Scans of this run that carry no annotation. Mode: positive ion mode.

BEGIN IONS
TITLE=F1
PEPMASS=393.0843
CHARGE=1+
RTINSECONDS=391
348.2664 3
337.0632 100
293.2441 18
292.2264 16
END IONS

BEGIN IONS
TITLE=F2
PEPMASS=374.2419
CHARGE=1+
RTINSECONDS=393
357.1700 14
356.2261 33
342.2775 2
332.2255 2
329.2368 6
319.1298 100
318.3188 4
296.3459 3
292.1738 3
291.2367 5
290.1406 5
289.1999 3
273.1512 3
263.1518 5
END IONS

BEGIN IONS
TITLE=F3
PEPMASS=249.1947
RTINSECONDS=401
232.1290 5
231.1219 100
221.2292 16
217.2600 4
213.2113 8
207.1917 5
205.2119 3
203.0903 23
193.1913 4
191.2027 7
189.1107 8
187.1974 4
179.1129 5
176.1708 3
175.0937 9
165.0294 5
161.1463 4
151.1107 6
149.0458 12
147.1839 3
137.0040 5
135.0706 4
127.0981 8
123.0947 7
121.0870 2
99.0410 3
END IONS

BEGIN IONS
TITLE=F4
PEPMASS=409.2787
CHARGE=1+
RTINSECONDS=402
351.2103 29
349.1971 22
321.2033 15
292.2004 100
279.1555 18
277.1419 28
210.1852 48
188.9300 13
184.8435 14
175.9030 14
128.9531 38
112.9057 12
112.0007 16
106.1415 14
103.8605 15
101.0581 15
100.1113 17
END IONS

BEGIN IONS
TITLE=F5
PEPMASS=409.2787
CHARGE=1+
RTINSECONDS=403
392.2710 100
391.3722 41
375.2931 3
374.2578 5
373.3040 10
365.3076 3
364.2816 4
363.3174 3
351.2623 13
350.1510 3
349.2054 23
345.2824 5
335.2700 5
333.2622 4
327.0007 5
325.0235 2
323.1959 2
321.3025 7
310.3172 5
308.2491 6
307.2401 3
305.3073 3
293.3030 8
292.3218 6
291.3112 3
279.3170 3
277.1834 8
275.2628 4
272.2068 2
249.2618 3
239.2486 3
238.1550 3
231.1002 2
210.1805 2
205.1326 4
123.0665 4
END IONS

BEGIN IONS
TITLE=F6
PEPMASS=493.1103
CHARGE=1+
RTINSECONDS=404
484.6847 12
476.2662 30
475.0133 100
472.5025 7
465.2491 11
460.3151 11
458.1268 16
457.3466 12
452.3827 8
447.3655 26
435.2973 31
434.0779 7
433.1902 46
430.3130 7
419.1973 23
417.2666 17
412.1138 8
408.1439 32
393.4244 28
388.1787 8
380.3955 6
363.1435 11
361.2411 8
337.2861 10
333.1348 8
322.2275 13
317.2509 10
309.3080 6
293.1974 8
291.0596 10
279.2345 12
266.1236 67
265.2085 16
250.1583 45
179.0855 12
166.0390 8
END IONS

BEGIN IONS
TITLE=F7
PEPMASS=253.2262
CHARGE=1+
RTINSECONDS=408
236.1221 11
235.1205 100
225.1870 22
218.2572 3
217.1682 25
211.0683 15
207.2281 11
197.1644 4
196.1943 2
195.1294 16
193.0150 16
189.2442 3
179.0610 4
177.0768 5
175.1081 4
171.1954 5
169.1566 2
167.1542 3
165.0701 4
153.1529 3
149.1057 3
139.1342 2
137.0110 3
124.9644 2
123.0887 6
121.1020 2
111.0728 3
109.1234 2
100.0907 2
59.0287 3
END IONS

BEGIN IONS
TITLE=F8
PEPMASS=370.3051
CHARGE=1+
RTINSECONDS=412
353.2203 40
352.3209 100
338.3641 12
335.3277 14
334.3100 90
332.2746 8
329.0143 53
328.2036 9
326.2650 9
325.3714 12
324.3447 5
314.2141 10
312.2575 19
311.1920 12
310.2291 24
307.2457 6
297.3056 5
296.1584 7
295.1111 10
294.3555 17
288.1557 6
286.1168 8
269.1356 11
258.2864 6
255.0636 9
252.1861 7
250.1936 9
239.2206 8
237.1548 8
226.1892 6
224.1831 5
199.0750 5
198.1375 7
195.0727 10
140.0372 6
123.0513 6
END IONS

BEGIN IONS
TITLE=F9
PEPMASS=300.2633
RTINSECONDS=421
284.1798 3
283.1999 58
282.1801 100
272.2350 2
265.1952 9
264.1911 13
258.1181 4
256.1660 3
255.2642 20
247.2347 2
246.1852 10
243.0129 3
241.1839 7
240.0992 6
228.1347 51
227.1490 18
226.1678 3
213.8876 4
202.2216 5
199.1395 3
175.1511 2
164.2130 2
END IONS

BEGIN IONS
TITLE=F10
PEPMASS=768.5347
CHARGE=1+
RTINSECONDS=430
751.5494 43
750.7293 100
739.4178 17
738.3980 31
733.3965 26
725.2584 15
722.4248 12
720.7972 9
719.3400 16
712.1931 13
709.2283 20
708.3585 19
706.6035 33
699.7637 11
692.2478 13
687.3312 11
684.4166 20
683.4191 34
681.6149 17
670.5261 76
658.7533 10
636.7711 10
627.7127 32
615.9470 11
603.1163 13
549.9177 10
495.6581 11
485.2894 84
465.2826 66
463.3239 30
457.1342 17
392.9690 31
376.4123 9
359.2497 13
348.3200 11
265.3266 11
END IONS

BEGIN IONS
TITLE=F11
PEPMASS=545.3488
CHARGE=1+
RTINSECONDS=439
536.5684 27
530.0571 8
528.1400 52
527.1712 100
516.8516 8
510.3530 18
501.5703 20
487.3901 39
486.3687 8
485.3244 30
483.2222 9
477.2722 7
471.4306 11
469.3710 25
460.2444 9
441.1010 7
429.3285 12
427.3842 20
415.3529 10
413.3416 15
411.3312 10
407.2769 8
399.3109 7
376.3883 40
371.3600 7
318.3863 8
315.1857 9
307.1328 18
297.1132 9
283.2030 11
280.0670 7
257.3025 15
253.2434 12
195.0217 10
170.0673 43
152.1439 10
END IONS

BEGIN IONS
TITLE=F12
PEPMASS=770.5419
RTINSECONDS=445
754.2402 21
753.4384 100
752.5276 66
747.1078 33
739.5863 18
735.4843 21
734.1301 17
726.8958 26
718.8212 28
714.3738 32
713.3635 34
712.6639 29
711.3795 19
710.2235 25
709.2720 21
708.3107 18
706.9538 21
694.8004 29
690.3546 20
686.7139 39
685.7076 44
684.8195 25
671.4100 19
663.4561 18
657.3576 17
627.6087 19
585.7019 28
570.5839 20
563.5486 22
531.3951 45
504.1689 29
485.3035 18
445.3585 21
395.2305 48
394.1724 66
367.3599 21
END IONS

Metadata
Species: Homo sapiens
Acquired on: LTQ Orbitrap Velos
Time: 7 hours
Material: Calu-3 2B4 cells
Method: lipidomics, positive mode
Treatment: MERS-CoV expressing RFP infection
Study: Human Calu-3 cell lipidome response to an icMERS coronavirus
